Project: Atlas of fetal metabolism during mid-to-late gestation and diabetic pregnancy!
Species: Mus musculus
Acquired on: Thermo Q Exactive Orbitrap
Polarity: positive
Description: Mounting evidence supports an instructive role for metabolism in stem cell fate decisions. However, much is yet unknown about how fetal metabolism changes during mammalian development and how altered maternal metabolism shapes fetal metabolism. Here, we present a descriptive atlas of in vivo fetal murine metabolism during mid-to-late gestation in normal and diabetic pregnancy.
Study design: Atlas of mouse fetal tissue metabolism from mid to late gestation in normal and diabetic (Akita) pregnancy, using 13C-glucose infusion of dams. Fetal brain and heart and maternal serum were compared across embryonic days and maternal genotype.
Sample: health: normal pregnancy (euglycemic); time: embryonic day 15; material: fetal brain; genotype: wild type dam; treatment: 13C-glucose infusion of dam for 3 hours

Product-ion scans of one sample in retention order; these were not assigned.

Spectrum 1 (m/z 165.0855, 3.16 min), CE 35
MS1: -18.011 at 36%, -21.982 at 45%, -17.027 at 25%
	124.087  999
	123.663  201
	118.087  401
	93.653  226
	91.287  247
	88.271  185
	71.885  197
	71.427  165
	62.225  200

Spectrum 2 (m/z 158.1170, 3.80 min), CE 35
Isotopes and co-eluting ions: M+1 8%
	158.173  13
	158.153  7
	158.138  12
	158.117  999
	158.090  7
	158.082  5
	158.069  12

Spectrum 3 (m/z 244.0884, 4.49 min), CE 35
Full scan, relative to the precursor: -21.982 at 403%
	198.026  351
	162.112  393
	139.126  338
	132.065  581
	126.030  323
	125.107  535
	113.035  999
	109.897  373
	93.946  310
	86.097  891

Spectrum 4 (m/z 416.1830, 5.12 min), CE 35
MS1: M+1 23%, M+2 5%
	212.094  999

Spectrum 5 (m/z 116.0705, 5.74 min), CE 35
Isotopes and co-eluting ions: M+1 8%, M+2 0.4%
	116.071  466
	70.066  999

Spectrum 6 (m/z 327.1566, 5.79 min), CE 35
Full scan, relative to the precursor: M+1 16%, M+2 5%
	212.094  999

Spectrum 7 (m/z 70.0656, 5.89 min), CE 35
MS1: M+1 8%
	70.066  999
	68.050  16

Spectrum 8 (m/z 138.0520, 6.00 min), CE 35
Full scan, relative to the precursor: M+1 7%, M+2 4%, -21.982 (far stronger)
	138.054  999
	98.892  16
	94.065  17
	84.044  15
	56.945  12

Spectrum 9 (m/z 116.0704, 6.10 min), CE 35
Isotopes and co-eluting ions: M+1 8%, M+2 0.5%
	116.071  445
	70.066  999

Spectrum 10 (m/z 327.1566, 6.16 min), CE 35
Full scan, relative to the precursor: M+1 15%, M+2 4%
	212.094  999

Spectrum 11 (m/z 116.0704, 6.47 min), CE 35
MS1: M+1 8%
	116.071  492
	70.066  999

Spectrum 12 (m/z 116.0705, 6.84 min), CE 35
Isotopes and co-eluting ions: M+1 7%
	116.071  467
	70.066  999

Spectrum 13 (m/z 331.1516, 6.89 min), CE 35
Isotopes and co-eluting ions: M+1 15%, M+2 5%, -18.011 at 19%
	212.094  999

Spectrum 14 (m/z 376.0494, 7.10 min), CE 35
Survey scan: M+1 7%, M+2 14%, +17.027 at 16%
	126.022  999

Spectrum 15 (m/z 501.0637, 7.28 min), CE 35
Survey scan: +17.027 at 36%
	251.036  56
	126.022  999

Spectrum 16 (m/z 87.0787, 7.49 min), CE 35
	78.710  184
	71.654  196
	70.029  999
	66.822  180
	62.356  206

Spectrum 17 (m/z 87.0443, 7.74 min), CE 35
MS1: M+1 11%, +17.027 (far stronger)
	87.044  999
	70.037  225
	69.034  11

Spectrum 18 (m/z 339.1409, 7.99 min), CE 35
	184.073  999
	86.097  49

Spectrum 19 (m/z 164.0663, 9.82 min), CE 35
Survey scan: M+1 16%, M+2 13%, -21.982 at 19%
	143.030  410
	124.087  999
	120.081  987
	120.033  517
	118.086  702

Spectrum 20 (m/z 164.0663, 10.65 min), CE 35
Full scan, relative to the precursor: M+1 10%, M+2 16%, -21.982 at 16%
	149.023  436
	130.865  371
	124.087  979
	120.081  999
	118.086  663
	117.855  297
	114.952  309

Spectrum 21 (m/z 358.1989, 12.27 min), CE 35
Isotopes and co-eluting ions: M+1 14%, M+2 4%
	212.094  999

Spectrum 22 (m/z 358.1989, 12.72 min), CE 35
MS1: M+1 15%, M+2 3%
	212.094  999

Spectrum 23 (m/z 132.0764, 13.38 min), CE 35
	132.077  858
	90.055  999
	86.097  830

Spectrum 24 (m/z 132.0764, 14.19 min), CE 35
	132.077  999
	90.055  900
	86.097  964
	72.880  191

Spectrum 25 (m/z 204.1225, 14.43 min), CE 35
	162.929  568
	136.950  999
	125.132  315
	71.006  309

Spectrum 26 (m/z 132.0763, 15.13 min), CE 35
	132.077  456
	90.055  721
	87.109  146
	86.097  999
	86.060  289

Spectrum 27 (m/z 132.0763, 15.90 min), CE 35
	132.077  502
	114.055  294
	90.055  406
	87.108  277
	86.097  999

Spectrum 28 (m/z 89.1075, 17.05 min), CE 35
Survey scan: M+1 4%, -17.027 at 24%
	72.081  999

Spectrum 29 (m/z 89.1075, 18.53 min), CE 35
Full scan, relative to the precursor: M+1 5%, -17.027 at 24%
	72.081  999

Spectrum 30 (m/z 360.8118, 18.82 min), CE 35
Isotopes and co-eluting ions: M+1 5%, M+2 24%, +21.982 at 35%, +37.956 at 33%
	176.875  999
	160.901  154

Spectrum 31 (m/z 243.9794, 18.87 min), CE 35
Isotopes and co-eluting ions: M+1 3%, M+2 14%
	116.058  939
	115.927  956
	91.284  999
	75.121  839
	72.653  831
	60.453  817

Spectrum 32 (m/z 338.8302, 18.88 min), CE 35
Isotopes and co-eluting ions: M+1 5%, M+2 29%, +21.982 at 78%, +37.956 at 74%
	176.875  999

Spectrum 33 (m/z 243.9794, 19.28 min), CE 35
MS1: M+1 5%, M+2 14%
	225.033  892
	184.028  922
	176.440  999
	83.188  849
	68.170  807
	66.764  701
	56.023  603

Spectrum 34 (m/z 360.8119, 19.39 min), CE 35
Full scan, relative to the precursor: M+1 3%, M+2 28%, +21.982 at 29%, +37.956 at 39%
	176.875  999
	160.901  132

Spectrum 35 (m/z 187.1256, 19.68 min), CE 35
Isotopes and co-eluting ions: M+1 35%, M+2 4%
	187.127  612
	169.135  157
	103.109  141
	88.022  999
	83.086  220

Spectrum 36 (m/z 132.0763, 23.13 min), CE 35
	132.076  999
	108.863  200
	90.056  779
	86.097  682
	86.061  270

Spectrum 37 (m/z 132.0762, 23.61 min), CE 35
	132.077  999
	90.055  953
	86.097  735
	83.909  299

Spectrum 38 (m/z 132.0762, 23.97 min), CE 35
	132.077  999
	90.055  996
	86.097  871
	86.060  366
	58.071  332

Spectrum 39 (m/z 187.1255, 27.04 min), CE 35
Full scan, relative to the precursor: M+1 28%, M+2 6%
	187.125  826
	128.110  150
	113.072  132
	88.022  999
	83.086  315
